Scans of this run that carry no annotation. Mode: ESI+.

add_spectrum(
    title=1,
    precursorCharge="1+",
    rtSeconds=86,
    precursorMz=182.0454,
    peak_list={56.9427: 3, 72.9375: 9, 90.9478: 4, 113.9640: 100, 131.9747: 32, 141.9590: 21, 159.9694: 18, 164.0344: 7, 182.0454: 3}
)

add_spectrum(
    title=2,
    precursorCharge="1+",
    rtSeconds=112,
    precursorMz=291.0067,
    peak_list={72.9373: 2, 91.8887: 3, 101.0598: 2, 131.9747: 13, 134.0128: 2, 134.0603: 10, 147.0657: 2, 149.9853: 3, 150.0553: 4, 151.9799: 5, 165.9953: 3, 167.9747: 5, 177.9954: 3, 178.0500: 2, 181.9904: 4, 182.9756: 3, 195.9701: 2, 196.0061: 24, 196.9545: 4, 197.0108: 2, 200.9857: 3, 205.9902: 32, 206.9938: 5, 208.0289: 7, 209.9853: 4, 224.0006: 100, 225.0037: 10, 226.0013: 4, 242.0119: 4, 249.9804: 5, 267.9904: 85, 268.9939: 12, 269.9922: 2, 270.0283: 9, 286.0004: 15, 291.0069: 8}
)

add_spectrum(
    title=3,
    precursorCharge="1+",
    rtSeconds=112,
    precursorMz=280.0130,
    peak_list={70.0654: 3, 149.0236: 6, 190.0175: 4, 208.0284: 100, 209.0320: 10, 212.0501: 6, 214.0460: 3, 226.0388: 62, 227.0419: 5, 230.0602: 5, 232.0562: 8, 236.0228: 2, 238.0561: 2, 240.0248: 3, 244.0491: 2, 252.0181: 30, 256.0398: 17, 257.0443: 2, 258.0352: 20, 264.0353: 8, 270.0286: 70, 271.0316: 6, 280.0129: 4}
)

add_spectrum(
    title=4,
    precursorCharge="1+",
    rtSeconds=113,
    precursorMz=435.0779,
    peak_list={196.0351: 35, 197.0385: 5, 240.0244: 100, 241.0280: 12, 415.0717: 2}
)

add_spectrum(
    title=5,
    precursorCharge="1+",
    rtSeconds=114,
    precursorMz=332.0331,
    peak_list={60.8924: 3, 63.9583: 3, 84.9336: 4, 86.9096: 3, 91.8896: 8, 134.0605: 8, 143.1260: 4, 149.1834: 4, 167.9747: 5, 195.9690: 6, 196.0065: 11, 205.9900: 26, 224.0006: 59, 225.0031: 6, 240.2926: 3, 241.8867: 4, 249.9804: 7, 267.9905: 100, 268.9934: 13, 269.9934: 4, 291.0059: 29, 309.0177: 6}
)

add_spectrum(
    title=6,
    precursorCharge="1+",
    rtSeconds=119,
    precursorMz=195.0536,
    peak_list={108.0445: 5, 110.0602: 3, 136.0397: 52, 152.0708: 6, 154.0501: 3, 178.0502: 100, 179.0536: 4}
)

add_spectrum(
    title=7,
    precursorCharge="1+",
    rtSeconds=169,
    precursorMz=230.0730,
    peak_list={60.0837: 1, 63.9311: 1, 67.0545: 1, 72.0812: 1, 73.9165: 1, 121.1015: 1, 125.0499: 1, 167.0736: 2, 186.0920: 2, 202.0423: 1, 208.9547: 1, 230.0733: 100}
)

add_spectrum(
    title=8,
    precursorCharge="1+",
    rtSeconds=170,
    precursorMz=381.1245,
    peak_list={52.9376: 6, 70.0655: 8, 72.0811: 21, 91.8891: 15, 106.9451: 7, 120.0811: 22, 124.1120: 7, 128.8542: 6, 131.1065: 7, 151.1205: 6, 177.0546: 8, 186.0295: 9, 220.9949: 7, 287.1124: 7, 381.1245: 100}
)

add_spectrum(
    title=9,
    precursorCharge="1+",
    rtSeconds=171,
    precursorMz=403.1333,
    peak_list={58.0656: 2, 86.0966: 4, 139.0394: 4, 150.0377: 11, 161.0594: 2, 177.0553: 2, 178.0325: 100, 179.0360: 12, 180.0282: 6, 191.0398: 3, 192.0480: 3, 207.0591: 6, 312.0693: 10, 372.0901: 6, 403.1327: 9}
)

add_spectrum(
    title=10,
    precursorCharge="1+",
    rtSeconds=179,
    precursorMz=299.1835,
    peak_list={57.9272: 6, 66.0192: 6, 76.8834: 6, 89.0598: 21, 91.8895: 18, 95.0491: 12, 133.0864: 15, 177.1124: 15, 283.1751: 13, 299.1831: 100}
)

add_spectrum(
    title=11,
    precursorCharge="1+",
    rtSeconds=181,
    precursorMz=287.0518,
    peak_list={71.0158: 2, 87.0161: 2, 90.9228: 2, 90.9767: 14, 125.0597: 3, 133.8811: 2, 220.9344: 3, 243.0884: 5, 253.1433: 3, 275.8219: 2, 287.0517: 100}
)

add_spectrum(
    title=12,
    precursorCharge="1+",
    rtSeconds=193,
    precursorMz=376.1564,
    peak_list={72.0811: 20, 73.0844: 4, 152.0332: 5, 178.0325: 23, 179.0360: 26, 180.0283: 100, 181.0316: 22, 225.0860: 4, 376.1566: 8}
)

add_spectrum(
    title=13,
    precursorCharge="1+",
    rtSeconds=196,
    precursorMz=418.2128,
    peak_list={86.0602: 24, 90.9765: 2, 101.0601: 3, 111.0442: 5, 120.0812: 4, 122.0701: 2, 129.0548: 5, 147.0654: 3, 152.0162: 2, 178.0325: 6, 183.1015: 3, 195.0592: 8, 201.1129: 8, 223.9852: 2, 235.1228: 2, 237.0695: 9, 249.1389: 2, 294.1364: 100, 295.0911: 4, 295.1404: 22, 296.0737: 5, 296.1454: 2, 368.8761: 2, 399.4220: 3, 401.2166: 4, 418.2128: 20}
)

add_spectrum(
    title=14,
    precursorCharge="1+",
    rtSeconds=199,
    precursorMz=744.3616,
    peak_list={124.0761: 9, 180.1022: 100, 181.1056: 11, 299.1033: 2, 303.1706: 40, 304.1736: 7, 317.1138: 15, 318.1167: 2, 442.1976: 2}
)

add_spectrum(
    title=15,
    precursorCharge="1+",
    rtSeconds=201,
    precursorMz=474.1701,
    peak_list={50.0779: 5, 74.8995: 5, 91.8906: 7, 104.0862: 6, 121.8634: 6, 123.8373: 6, 134.9690: 6, 164.0709: 28, 166.0863: 17, 166.0934: 6, 180.1022: 21, 181.1056: 18, 182.1101: 5, 200.1098: 6, 216.1929: 6, 225.2556: 5, 227.2193: 6, 260.0378: 6, 331.0747: 63, 332.0790: 8, 349.0857: 100, 350.0890: 14}
)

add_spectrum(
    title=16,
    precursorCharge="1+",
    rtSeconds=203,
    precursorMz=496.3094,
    peak_list={55.9420: 2, 60.9044: 2, 81.1040: 2, 91.8879: 5, 91.8906: 6, 104.0392: 3, 128.9834: 3, 137.1266: 3, 149.0599: 4, 169.9063: 3, 184.0738: 18, 195.0398: 5, 205.2453: 3, 226.1880: 3, 398.3420: 100, 398.3672: 6, 399.3463: 32, 416.3522: 14, 489.7633: 3}
)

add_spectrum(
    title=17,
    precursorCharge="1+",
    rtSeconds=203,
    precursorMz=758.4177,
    peak_list={100.0758: 3, 128.0711: 9, 255.2106: 2, 286.8858: 3, 308.9572: 3, 311.0807: 11, 355.0902: 3, 430.3319: 100, 431.3352: 33, 623.9380: 2, 651.4639: 3, 692.2252: 3}
)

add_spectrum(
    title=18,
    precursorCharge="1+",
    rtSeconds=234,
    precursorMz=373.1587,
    peak_list={60.0253: 3, 67.0207: 3, 72.0811: 13, 90.9767: 21, 125.0612: 3, 130.0657: 3, 178.0325: 100, 179.0359: 13, 224.0894: 4, 234.1858: 4, 327.0911: 4, 350.0028: 4, 351.7981: 4, 353.8596: 4, 373.1588: 20}
)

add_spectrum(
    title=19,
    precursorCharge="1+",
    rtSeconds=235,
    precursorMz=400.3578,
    peak_list={98.0966: 1, 400.3576: 100}
)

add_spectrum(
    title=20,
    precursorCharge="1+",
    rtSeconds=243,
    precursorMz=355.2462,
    peak_list={80.9481: 6, 82.9451: 8, 87.9190: 4, 90.0687: 4, 90.9767: 53, 104.1112: 4, 110.0715: 4, 133.9862: 4, 158.9635: 5, 183.7787: 5, 220.9347: 37, 288.9224: 19, 355.2458: 100}
)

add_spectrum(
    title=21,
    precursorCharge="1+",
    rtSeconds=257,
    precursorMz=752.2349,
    peak_list={52.0704: 5, 91.8898: 11, 121.0287: 62, 137.0602: 100, 138.0638: 7, 166.0502: 14, 187.0758: 8, 286.0724: 6, 291.1019: 24, 294.9859: 6, 323.1282: 24, 324.1319: 6, 339.1108: 7, 352.1170: 7, 476.1699: 8, 532.4999: 6, 616.0674: 6}
)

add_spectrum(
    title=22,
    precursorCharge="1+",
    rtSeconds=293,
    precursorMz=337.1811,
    peak_list={53.9303: 3, 55.9198: 3, 62.0605: 6, 66.0617: 3, 80.9480: 5, 87.9346: 4, 91.8895: 10, 135.0809: 4, 149.9915: 4, 211.1282: 4, 277.2892: 4, 320.2590: 5, 337.1810: 100}
)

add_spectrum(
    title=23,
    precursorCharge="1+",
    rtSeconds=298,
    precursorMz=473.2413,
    peak_list={51.8986: 3, 54.0464: 2, 64.9779: 4, 80.9481: 100, 82.9451: 25, 84.8755: 3, 105.1084: 3, 109.1018: 5, 135.1183: 3, 149.0969: 4, 155.0792: 2, 165.0915: 6, 419.3217: 3, 437.2650: 8, 473.2405: 3}
)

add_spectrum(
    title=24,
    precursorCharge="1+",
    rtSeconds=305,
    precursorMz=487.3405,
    peak_list={68.0323: 6, 74.0667: 6, 90.9767: 10, 91.8880: 12, 91.8904: 10, 103.1256: 8, 202.7916: 8, 204.9913: 9, 216.9228: 11, 242.3008: 7, 487.3395: 100}
)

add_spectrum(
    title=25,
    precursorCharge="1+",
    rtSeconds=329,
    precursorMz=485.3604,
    peak_list={53.9285: 5, 61.9808: 3, 88.0473: 4, 90.9768: 5, 100.8872: 4, 123.0807: 4, 165.8672: 4, 176.0410: 4, 203.2437: 4, 242.1400: 4, 348.3168: 4, 387.1018: 5, 485.3605: 100}
)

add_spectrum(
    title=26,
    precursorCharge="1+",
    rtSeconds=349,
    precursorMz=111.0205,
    peak_list={55.0547: 2, 56.9653: 3, 58.0656: 4, 69.0452: 3, 70.0655: 11, 72.9374: 4, 77.9991: 3, 78.9991: 2, 82.0653: 5, 83.0493: 2, 83.0606: 4, 84.0808: 2, 87.0042: 63, 88.0043: 100, 89.0021: 43, 90.0008: 3, 90.9479: 2, 91.8885: 3, 96.0093: 11, 97.0097: 65, 98.0074: 35, 100.0244: 2, 105.0034: 4, 106.0151: 2, 107.0010: 2}
)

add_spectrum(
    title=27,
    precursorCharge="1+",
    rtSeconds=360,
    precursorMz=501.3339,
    peak_list={79.8888: 76, 90.9767: 70, 91.8895: 100, 117.8835: 56, 163.8194: 59, 182.1895: 62, 192.9643: 62, 199.8182: 61, 207.1741: 59, 286.3558: 77, 289.7578: 65, 407.7571: 66, 435.2493: 76}
)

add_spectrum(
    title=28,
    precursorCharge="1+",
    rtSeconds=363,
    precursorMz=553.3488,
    peak_list={58.0427: 6, 75.9479: 6, 90.9767: 19, 91.8896: 9, 116.0139: 6, 117.8896: 6, 120.9775: 6, 126.0224: 9, 151.0758: 18, 226.9227: 6, 265.7999: 6, 293.6815: 8, 343.2245: 8, 485.3604: 100, 486.3643: 51, 487.3687: 10, 520.7971: 7}
)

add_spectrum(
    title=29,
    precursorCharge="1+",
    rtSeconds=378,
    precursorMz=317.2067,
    peak_list={57.0341: 5, 83.0030: 5, 90.9767: 12, 97.0650: 5, 101.0599: 7, 103.8679: 5, 103.9391: 5, 115.0755: 10, 184.9451: 5, 309.7101: 6, 317.2068: 100}
)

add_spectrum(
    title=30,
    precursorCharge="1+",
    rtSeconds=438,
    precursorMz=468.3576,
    peak_list={52.0394: 4, 89.0599: 6, 108.0264: 2, 116.1547: 2, 128.9537: 3, 141.0815: 2, 161.1676: 2, 165.8609: 2, 186.0660: 12, 193.8679: 3, 305.2816: 11, 306.2860: 3, 374.3564: 3, 468.3580: 100}
)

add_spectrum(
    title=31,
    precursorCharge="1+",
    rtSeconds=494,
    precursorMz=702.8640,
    peak_list={90.9768: 53, 91.8888: 3, 158.9643: 61, 226.9518: 100, 227.9550: 3, 294.9391: 4, 362.9267: 12, 430.9134: 3}
)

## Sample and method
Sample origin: Homo sapiens
Acquired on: Q Exactive
Preparation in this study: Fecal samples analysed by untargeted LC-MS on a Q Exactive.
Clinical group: inflammatory bowel disease
Material: feces
Study: IBD Stool Samples Metabolomics
